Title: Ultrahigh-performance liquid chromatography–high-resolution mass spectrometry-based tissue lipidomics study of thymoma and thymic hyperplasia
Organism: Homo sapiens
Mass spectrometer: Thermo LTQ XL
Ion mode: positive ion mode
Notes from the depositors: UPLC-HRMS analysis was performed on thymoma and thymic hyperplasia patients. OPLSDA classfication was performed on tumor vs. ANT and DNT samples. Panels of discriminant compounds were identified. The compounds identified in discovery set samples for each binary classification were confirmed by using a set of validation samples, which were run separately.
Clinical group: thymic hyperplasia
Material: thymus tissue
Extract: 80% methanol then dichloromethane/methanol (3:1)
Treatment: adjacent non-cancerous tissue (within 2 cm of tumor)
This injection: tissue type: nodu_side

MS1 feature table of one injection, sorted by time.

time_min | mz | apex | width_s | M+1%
5.77 | 1154.723 | 1.1e4 | 19 | -
5.77 | 822.598 | 9.2e3 | 9 | 49
5.79 | 430.381 | 3.0e4 | 6 | 29
5.79 | 756.580 | 9.5e3 | 12 | -
5.80 | 369.352 | 7.1e4 | 24 | -
5.80 | 772.526 | 2.2e4 | 11 | 43
5.80 | 457.435 | 2.2e4 | 48 | 30
5.80 | 445.367 | 1.4e4 | 13 | -
5.80 | 429.416 | 1.1e4 | 40 | -
5.84 | 740.557 | 2.8e4 | 13 | -
5.84 | 696.495 | 7.1e3 | 12 | -
5.85 | 790.573 | 1.5e4 | 10 | 54
5.85 | 878.617 | 8.9e3 | 8 | -
5.87 | 807.602 | 1.1e4 | 4 | -
5.87 | 806.631 | 8.6e3 | 6 | -
5.88 | 714.506 | 3.5e4 | 11 | 46
5.88 | 431.411 | 2.3e4 | 30 | -
5.88 | 806.545 | 2.0e4 | 11 | 65
5.88 | 198.310 | 1.6e4 | 19 | -
5.88 | 718.581 | 1.1e4 | 9 | -
5.88 | 808.558 | 8.7e3 | 13 | -
5.90 | 384.336 | 1.3e4 | 16 | -
5.90 | 828.549 | 1.2e4 | 6 | -
5.92 | 790.538 | 3.7e4 | 11 | 41
5.93 | 1024.677 | 8.1e4 | 10 | 48
5.93 | 1041.704 | 1.3e4 | 9 | 48
5.93 | 370.355 | 1.3e4 | 25 | -
5.95 | 764.558 | 4.4e4 | 11 | 51
5.95 | 770.568 | 3.2e4 | 11 | -
5.95 | 790.555 | 2.2e4 | 6 | -
5.95 | 722.510 | 2.0e4 | 11 | -
5.95 | 443.395 | 1.1e4 | 28 | -
5.95 | 386.377 | 8.3e3 | 19 | -
5.95 | 691.575 | 7.6e3 | 9 | 60
5.96 | 554.477 | 2.6e4 | 9 | 25
5.96 | 746.511 | 1.9e4 | 11 | 43
5.96 | 427.389 | 1.5e4 | 51 | -
5.96 | 806.622 | 9.5e3 | 11 | 59
5.98 | 384.358 | 1.7e4 | 12 | -
5.98 | 429.420 | 1.2e4 | 29 | -
5.98 | 429.391 | 1.1e4 | 8 | -
5.98 | 807.532 | 9.1e3 | 10 | -
6.01 | 792.589 | 5.1e4 | 10 | 45
6.01 | 708.510 | 8.6e3 | 26 | 63
6.05 | 904.590 | 6.2e4 | 7 | 49
6.05 | 555.544 | 9.4e3 | 7 | 48
6.06 | 890.573 | 2.9e4 | 8 | 56
6.06 | 492.477 | 1.6e4 | 6 | -
6.06 | 384.360 | 1.4e4 | 23 | -
6.06 | 790.571 | 8.2e3 | 19 | -
6.06 | 810.604 | 8.1e3 | 6 | -
6.08 | 767.686 | 1.5e4 | 18 | 58
6.11 | 371.264 | 2.4e4 | 15 | -
6.11 | 703.453 | 2.2e4 | 11 | -
6.11 | 750.563 | 1.1e4 | 12 | -
6.11 | 841.523 | 1.1e4 | 16 | -
6.11 | 703.792 | 8.4e3 | 5 | -
6.12 | 703.646 | 5.0e4 | 8 | 36
6.12 | 703.510 | 4.6e4 | 11 | 45
6.12 | 703.500 | 4.0e4 | 12 | 47
6.12 | 703.664 | 3.5e4 | 5 | -
6.12 | 703.488 | 3.3e4 | 7 | 42
6.12 | 685.566 | 1.8e4 | 13 | -
6.12 | 704.485 | 1.6e4 | 10 | 52
6.12 | 703.398 | 1.4e4 | 12 | 143
6.12 | 704.678 | 1.3e4 | 6 | -
6.12 | 715.056 | 1.1e4 | 4 | 87
6.12 | 907.515 | 9.4e3 | 13 | 39
6.12 | 1073.829 | 8.6e3 | 6 | -
6.14 | 723.047 | 2.8e4 | 9 | 48
6.14 | 716.052 | 2.7e4 | 8 | 58
6.14 | 706.596 | 2.3e4 | 13 | 19
6.14 | 1066.834 | 1.9e4 | 8 | 79
6.14 | 1067.336 | 1.5e4 | 7 | 75
6.14 | 742.532 | 1.4e4 | 11 | -
6.14 | 703.350 | 1.3e4 | 11 | 170
6.14 | 703.853 | 1.2e4 | 11 | 48
6.14 | 703.314 | 1.1e4 | 7 | 139
6.14 | 703.886 | 9.3e3 | 10 | 134
6.14 | 771.549 | 8.6e3 | 13 | 72
6.14 | 703.243 | 8.5e3 | 6 | -
6.14 | 800.707 | 8.1e3 | 67 | -
6.14 | 703.908 | 7.9e3 | 9 | -
6.14 | 775.543 | 7.5e3 | 15 | -
6.14 | 703.269 | 7.3e3 | 13 | 67
6.16 | 176.021 | 1.6e4 | 9 | -
6.16 | 704.435 | 1.2e4 | 11 | -
6.16 | 703.962 | 9.8e3 | 9 | 121
6.16 | 429.339 | 8.8e3 | 7 | -
6.16 | 788.528 | 8.4e3 | 13 | -
6.16 | 702.575 | 7.6e3 | 9 | -
6.17 | 704.550 | 8.7e4 | 7 | 25
6.17 | 766.573 | 4.9e4 | 15 | 51
6.17 | 703.322 | 1.1e4 | 9 | 117
6.17 | 371.766 | 1.1e4 | 14 | -
6.17 | 703.282 | 1.1e4 | 8 | 81
6.17 | 703.976 | 8.4e3 | 10 | 85
6.17 | 703.175 | 8.1e3 | 7 | 69
6.17 | 704.117 | 7.9e3 | 9 | 113
6.19 | 703.535 | 8.3e4 | 7 | 44
6.19 | 704.604 | 8.2e4 | 11 | 21
6.19 | 703.523 | 8.1e4 | 8 | 46
6.19 | 703.623 | 7.7e4 | 13 | 44
6.19 | 773.537 | 7.1e4 | 12 | 39
6.19 | 741.529 | 3.6e4 | 11 | -
6.19 | 715.551 | 3.0e4 | 10 | 53
6.19 | 722.546 | 2.8e4 | 10 | 49
6.19 | 808.567 | 2.1e4 | 15 | -
6.19 | 703.875 | 1.3e4 | 9 | 67
6.19 | 176.147 | 1.3e4 | 16 | -
6.19 | 703.199 | 9.1e3 | 6 | -
6.19 | 703.950 | 9.0e3 | 10 | 100
6.19 | 703.299 | 8.9e3 | 12 | 62
6.19 | 686.568 | 8.7e3 | 15 | -
6.19 | 130.086 | 8.1e3 | 42 | -
6.20 | 175.896 | 3.1e4 | 15 | -
6.20 | 703.671 | 2.7e4 | 16 | 55
6.20 | 703.481 | 2.7e4 | 11 | -
6.20 | 787.527 | 2.4e4 | 16 | -
6.20 | 703.426 | 2.2e4 | 10 | 54
6.20 | 703.404 | 1.9e4 | 6 | 42
6.20 | 708.557 | 1.6e4 | 10 | -
6.20 | 728.518 | 1.5e4 | 8 | 52
6.20 | 776.579 | 1.5e4 | 7 | 42
6.20 | 703.818 | 1.2e4 | 7 | -
6.20 | 703.844 | 1.0e4 | 10 | 58
6.20 | 714.556 | 9.9e3 | 12 | -
6.20 | 704.021 | 8.7e3 | 11 | 89
6.20 | 703.983 | 8.7e3 | 9 | -
6.20 | 1074.331 | 8.6e3 | 7 | -
6.20 | 703.233 | 7.5e3 | 10 | -
6.22 | 740.557 | 4.7e4 | 11 | 43
6.22 | 703.431 | 1.9e4 | 6 | 65
6.22 | 771.571 | 1.5e4 | 25 | -
6.22 | 703.363 | 1.4e4 | 10 | 62
6.22 | 703.385 | 1.3e4 | 11 | 162
6.22 | 703.776 | 1.2e4 | 10 | -
6.22 | 884.616 | 1.2e4 | 20 | 60
6.22 | 703.765 | 1.2e4 | 13 | -
6.22 | 703.306 | 9.2e3 | 11 | 60
6.22 | 703.333 | 8.7e3 | 14 | 93
6.22 | 816.586 | 8.1e3 | 8 | 62
6.22 | 888.593 | 7.4e3 | 10 | -
6.23 | 198.310 | 2.3e4 | 6 | -
6.23 | 786.525 | 2.2e4 | 11 | -
6.23 | 767.686 | 1.7e4 | 9 | 50
6.23 | 707.585 | 1.3e4 | 9 | -
6.23 | 338.333 | 8.7e3 | 26 | -
6.25 | 384.337 | 1.8e4 | 24 | -
6.25 | 429.372 | 1.3e4 | 17 | -
6.26 | 704.628 | 2.1e4 | 8 | -
6.26 | 704.525 | 2.0e4 | 5 | -
6.26 | 518.491 | 1.5e4 | 7 | -
6.26 | 581.561 | 1.1e4 | 10 | 47
6.26 | 558.484 | 9.7e3 | 7 | -
6.26 | 427.389 | 8.2e3 | 8 | -
6.26 | 703.385 | 7.6e3 | 7 | -
6.28 | 716.567 | 1.6e4 | 9 | -
6.29 | 721.584 | 1.1e4 | 8 | -
6.31 | 754.536 | 1.3e4 | 21 | -
6.31 | 185.377 | 9.3e3 | 14 | -
6.33 | 783.475 | 1.2e4 | 15 | 85
6.33 | 783.384 | 8.2e3 | 14 | 185
6.33 | 756.057 | 8.0e3 | 15 | -
6.34 | 898.536 | 2.4e4 | 12 | -
6.34 | 200.177 | 2.2e4 | 6 | -
6.34 | 782.344 | 2.0e4 | 8 | 151
6.34 | 782.371 | 1.7e4 | 11 | 69
6.34 | 782.802 | 1.7e4 | 10 | 80
6.34 | 800.703 | 1.4e4 | 18 | -
6.34 | 802.042 | 1.4e4 | 11 | 91
6.34 | 782.865 | 1.0e4 | 9 | -
6.34 | 796.584 | 7.3e3 | 11 | -
6.36 | 195.645 | 3.9e4 | 13 | 16
6.36 | 820.522 | 3.9e4 | 12 | 46
6.36 | 198.311 | 3.2e4 | 11 | -
6.36 | 818.603 | 1.7e4 | 12 | 51
6.36 | 195.770 | 1.6e4 | 9 | -
6.36 | 782.253 | 1.5e4 | 9 | 145
6.36 | 782.321 | 1.4e4 | 11 | 128
6.36 | 782.267 | 1.4e4 | 9 | 124
6.36 | 785.120 | 1.3e4 | 11 | -
6.36 | 429.347 | 1.1e4 | 12 | -
6.36 | 782.157 | 1.1e4 | 6 | -
6.36 | 966.024 | 1.0e4 | 12 | 76
6.36 | 782.852 | 1.0e4 | 8 | 91
6.36 | 783.410 | 9.2e3 | 5 | 131
6.36 | 817.552 | 8.6e3 | 7 | -
6.36 | 776.255 | 8.0e3 | 11 | -
6.36 | 870.541 | 7.9e3 | 14 | -
6.36 | 315.439 | 7.4e3 | 18 | -
6.36 | 198.228 | 7.2e3 | 18 | -
6.37 | 791.539 | 7.3e4 | 12 | 24
6.37 | 703.546 | 5.2e4 | 17 | -
6.37 | 785.596 | 3.2e4 | 10 | -
6.37 | 790.552 | 2.4e4 | 5 | -
6.37 | 195.896 | 1.9e4 | 14 | -
6.37 | 782.305 | 1.8e4 | 5 | 86
6.37 | 732.522 | 1.7e4 | 24 | -
6.37 | 755.050 | 1.5e4 | 14 | -
6.37 | 1165.908 | 1.3e4 | 14 | 78
6.37 | 782.913 | 1.3e4 | 4 | 63
6.37 | 782.169 | 1.2e4 | 9 | -
6.37 | 782.216 | 1.2e4 | 8 | 46
6.37 | 704.524 | 1.0e4 | 5 | -
6.37 | 1146.329 | 9.6e3 | 7 | -
6.37 | 783.121 | 8.4e3 | 7 | 139
6.37 | 769.595 | 8.1e3 | 11 | -
6.37 | 338.326 | 7.9e3 | 11 | -
6.37 | 782.184 | 7.9e3 | 8 | -
6.37 | 315.436 | 7.8e3 | 7 | -
6.37 | 782.065 | 7.7e3 | 7 | -
6.37 | 200.183 | 7.5e3 | 10 | -
6.38 | 783.703 | 2.0e4 | 7 | -
6.38 | 782.328 | 1.9e4 | 10 | 92
6.38 | 782.287 | 1.2e4 | 5 | 115
6.38 | 782.296 | 1.1e4 | 10 | 132
6.38 | 783.831 | 1.1e4 | 5 | -
6.38 | 899.539 | 1.1e4 | 15 | -
6.38 | 782.979 | 1.0e4 | 5 | -
6.38 | 782.146 | 9.7e3 | 9 | -
6.38 | 782.964 | 8.6e3 | 7 | -
6.38 | 762.548 | 8.1e3 | 13 | -
6.38 | 782.998 | 7.2e3 | 7 | -
6.40 | 782.675 | 3.9e4 | 15 | 49
6.40 | 782.460 | 3.5e4 | 11 | 39
6.40 | 782.440 | 2.8e4 | 9 | 42
6.40 | 782.709 | 2.5e4 | 12 | -
6.40 | 783.679 | 2.1e4 | 13 | -
6.40 | 782.406 | 2.1e4 | 14 | 121
6.40 | 782.378 | 1.8e4 | 10 | 161
6.40 | 782.776 | 1.6e4 | 12 | -
6.40 | 410.761 | 1.5e4 | 14 | -
6.40 | 782.279 | 1.5e4 | 5 | 97
6.40 | 866.518 | 1.4e4 | 12 | 68
6.40 | 966.015 | 1.2e4 | 7 | 67
6.40 | 782.224 | 1.1e4 | 9 | -
6.40 | 782.903 | 9.6e3 | 11 | 149
6.40 | 122.125 | 8.9e3 | 41 | -
6.40 | 784.803 | 8.4e3 | 5 | -
6.40 | 724.519 | 7.9e3 | 9 | -
6.40 | 938.529 | 7.7e3 | 14 | -
6.42 | 782.398 | 3.0e4 | 9 | 47
6.42 | 782.758 | 2.3e4 | 10 | 69
6.42 | 929.592 | 2.3e4 | 11 | -
6.42 | 794.060 | 1.5e4 | 7 | -
6.42 | 429.342 | 1.4e4 | 10 | -
6.42 | 782.882 | 1.4e4 | 8 | -
6.42 | 809.648 | 8.9e3 | 9 | -
6.42 | 618.256 | 8.4e3 | 18 | -
6.42 | 782.832 | 8.1e3 | 7 | -
6.42 | 241.506 | 8.0e3 | 7 | -
6.43 | 198.308 | 3.3e4 | 5 | -
6.43 | 809.616 | 2.2e4 | 9 | -
6.43 | 661.527 | 1.4e4 | 5 | -
6.43 | 808.679 | 1.3e4 | 13 | -
6.43 | 801.540 | 1.3e4 | 10 | -
6.43 | 782.313 | 1.2e4 | 10 | -
6.43 | 755.554 | 1.2e4 | 15 | -
6.43 | 807.071 | 7.2e3 | 11 | -
6.45 | 808.611 | 5.5e4 | 14 | 55
6.45 | 904.589 | 3.6e4 | 14 | 39
6.45 | 808.535 | 2.3e4 | 10 | 57
6.45 | 782.726 | 1.7e4 | 14 | 79
6.45 | 742.574 | 1.4e4 | 14 | 45
6.45 | 704.537 | 1.1e4 | 11 | -
6.45 | 1146.837 | 8.6e3 | 14 | -
6.46 | 928.589 | 5.3e4 | 9 | -
6.46 | 703.524 | 2.4e4 | 18 | -
6.46 | 884.615 | 1.6e4 | 8 | 73
6.46 | 202.149 | 1.5e4 | 13 | -
6.46 | 703.484 | 1.4e4 | 11 | -
6.46 | 762.047 | 1.4e4 | 9 | -
6.46 | 783.454 | 1.1e4 | 6 | -
6.46 | 238.095 | 9.1e3 | 15 | -
6.46 | 202.400 | 7.8e3 | 12 | -
6.46 | 732.507 | 7.7e3 | 17 | -
6.48 | 783.546 | 6.3e4 | 5 | -
6.48 | 703.606 | 6.2e4 | 16 | -
6.48 | 830.565 | 3.4e4 | 11 | 52
6.48 | 732.586 | 2.3e4 | 14 | -
6.48 | 384.338 | 1.3e4 | 17 | -
6.48 | 704.632 | 9.9e3 | 8 | -
6.48 | 733.534 | 8.6e3 | 8 | -
6.48 | 841.524 | 8.4e3 | 10 | -
6.49 | 768.590 | 1.6e4 | 24 | -
6.49 | 703.667 | 1.3e4 | 5 | -
6.49 | 429.348 | 1.3e4 | 4 | -
6.49 | 966.027 | 1.2e4 | 5 | -
6.49 | 338.330 | 1.1e4 | 11 | -
6.49 | 704.518 | 1.1e4 | 13 | -
6.49 | 230.175 | 8.5e3 | 5 | -
6.49 | 115.123 | 8.3e3 | 10 | -
6.49 | 847.543 | 7.3e3 | 15 | -
6.51 | 371.265 | 9.5e3 | 11 | -
6.51 | 782.889 | 7.2e3 | 11 | -
6.52 | 808.664 | 2.1e4 | 10 | 50
6.52 | 808.503 | 1.8e4 | 13 | 55
6.54 | 703.694 | 1.1e4 | 7 | -
6.54 | 930.608 | 1.1e4 | 6 | -
6.54 | 704.642 | 1.0e4 | 8 | -
6.54 | 732.622 | 1.0e4 | 7 | -
6.54 | 808.478 | 9.8e3 | 6 | -
6.54 | 703.452 | 8.8e3 | 9 | -
6.54 | 808.440 | 8.7e3 | 7 | -
6.55 | 430.408 | 9.0e4 | 9 | 10
6.55 | 808.704 | 9.4e3 | 8 | -
6.55 | 265.008 | 7.3e3 | 11 | -
6.58 | 732.586 | 2.1e4 | 7 | 38
6.58 | 733.585 | 1.1e4 | 22 | -
6.58 | 1181.751 | 8.4e3 | 10 | -
6.58 | 754.576 | 8.0e3 | 9 | -
6.60 | 764.538 | 1.4e4 | 8 | -
6.60 | 273.494 | 1.3e4 | 11 | -
6.60 | 816.588 | 1.2e4 | 16 | 56
6.60 | 732.601 | 1.0e4 | 22 | -
6.63 | 724.528 | 4.7e4 | 15 | 36
6.63 | 758.439 | 3.4e4 | 13 | 75
6.63 | 759.697 | 1.9e4 | 12 | -
6.63 | 758.309 | 1.7e4 | 14 | -
6.63 | 816.551 | 1.2e4 | 27 | 51
6.63 | 338.334 | 8.2e3 | 14 | -
6.64 | 774.541 | 2.9e4 | 15 | 53
6.64 | 769.559 | 1.9e4 | 11 | -
6.64 | 758.866 | 1.7e4 | 11 | 66
6.64 | 759.391 | 1.5e4 | 6 | 115
6.64 | 759.453 | 1.5e4 | 13 | -
6.64 | 837.609 | 1.4e4 | 27 | -
6.64 | 758.246 | 1.2e4 | 12 | -
6.64 | 758.212 | 1.1e4 | 10 | -
6.64 | 703.532 | 1.1e4 | 10 | -
6.64 | 759.026 | 1.1e4 | 9 | -
6.64 | 1197.838 | 8.1e3 | 5 | -
6.66 | 698.512 | 3.7e4 | 13 | 55
6.66 | 846.540 | 1.7e4 | 11 | -
6.66 | 839.551 | 1.4e4 | 14 | -
6.66 | 758.960 | 1.4e4 | 9 | 72
6.66 | 759.766 | 1.2e4 | 11 | 62
6.66 | 794.050 | 1.1e4 | 6 | -
6.66 | 758.139 | 1.0e4 | 7 | -
6.66 | 759.853 | 8.3e3 | 9 | -
6.66 | 198.391 | 7.8e3 | 24 | -
6.67 | 761.595 | 3.5e4 | 14 | -
6.67 | 874.536 | 2.6e4 | 14 | 40
6.67 | 200.179 | 2.4e4 | 4 | -
6.67 | 758.813 | 1.9e4 | 14 | 60
6.67 | 758.873 | 1.9e4 | 12 | 72
6.67 | 758.261 | 1.7e4 | 12 | 60
6.67 | 758.854 | 1.6e4 | 11 | 73
6.67 | 168.462 | 1.5e4 | 8 | -
6.67 | 812.542 | 1.4e4 | 16 | -
6.67 | 758.187 | 1.4e4 | 11 | -
6.67 | 761.001 | 1.3e4 | 24 | -
6.67 | 757.571 | 1.3e4 | 10 | 76
6.67 | 758.922 | 1.2e4 | 11 | 82
6.67 | 759.014 | 1.1e4 | 8 | 102
6.67 | 752.542 | 9.6e3 | 13 | -
6.67 | 758.088 | 9.6e3 | 8 | -
6.67 | 760.289 | 8.4e3 | 6 | 213
6.67 | 198.229 | 7.3e3 | 7 | -
6.69 | 759.479 | 4.7e4 | 9 | 23
6.69 | 758.323 | 2.5e4 | 4 | 82
6.69 | 189.770 | 2.3e4 | 9 | -
6.69 | 758.801 | 2.2e4 | 13 | 58
6.69 | 778.044 | 2.1e4 | 5 | -
6.69 | 828.559 | 2.0e4 | 8 | 44
6.69 | 758.271 | 1.9e4 | 14 | 123
6.69 | 758.251 | 1.8e4 | 4 | 124
6.69 | 758.885 | 1.8e4 | 13 | -
6.69 | 398.761 | 1.5e4 | 13 | 64
6.69 | 758.295 | 1.5e4 | 11 | 122
6.69 | 1172.838 | 1.4e4 | 9 | -
6.69 | 168.573 | 1.3e4 | 7 | -
6.69 | 764.676 | 1.2e4 | 11 | -
6.69 | 1148.832 | 1.2e4 | 8 | -
6.69 | 760.403 | 1.1e4 | 8 | -
6.69 | 758.225 | 1.1e4 | 10 | -
6.69 | 759.110 | 1.0e4 | 9 | 150
6.69 | 759.776 | 1.0e4 | 11 | 72
6.69 | 789.541 | 9.7e3 | 24 | -
6.69 | 710.511 | 9.5e3 | 12 | -
6.69 | 241.511 | 8.5e3 | 8 | -
6.70 | 189.645 | 5.3e4 | 15 | 15
6.70 | 796.523 | 4.9e4 | 13 | 40
6.70 | 760.554 | 4.5e4 | 11 | -
6.70 | 770.061 | 2.4e4 | 9 | -
6.70 | 758.339 | 2.3e4 | 13 | 55
6.70 | 189.896 | 2.3e4 | 15 | -
6.70 | 758.282 | 1.7e4 | 7 | 106
6.70 | 1141.907 | 1.5e4 | 17 | 70
6.70 | 760.701 | 1.1e4 | 14 | -
6.70 | 758.113 | 1.0e4 | 8 | -
6.70 | 758.925 | 9.6e3 | 6 | 115
6.72 | 758.473 | 5.7e4 | 12 | 42
6.72 | 759.527 | 5.6e4 | 8 | 38
6.72 | 758.676 | 5.3e4 | 11 | 59
6.72 | 758.444 | 3.8e4 | 9 | 54
6.72 | 758.455 | 3.4e4 | 13 | 47
6.72 | 759.648 | 3.3e4 | 12 | -
6.72 | 200.179 | 2.7e4 | 26 | -
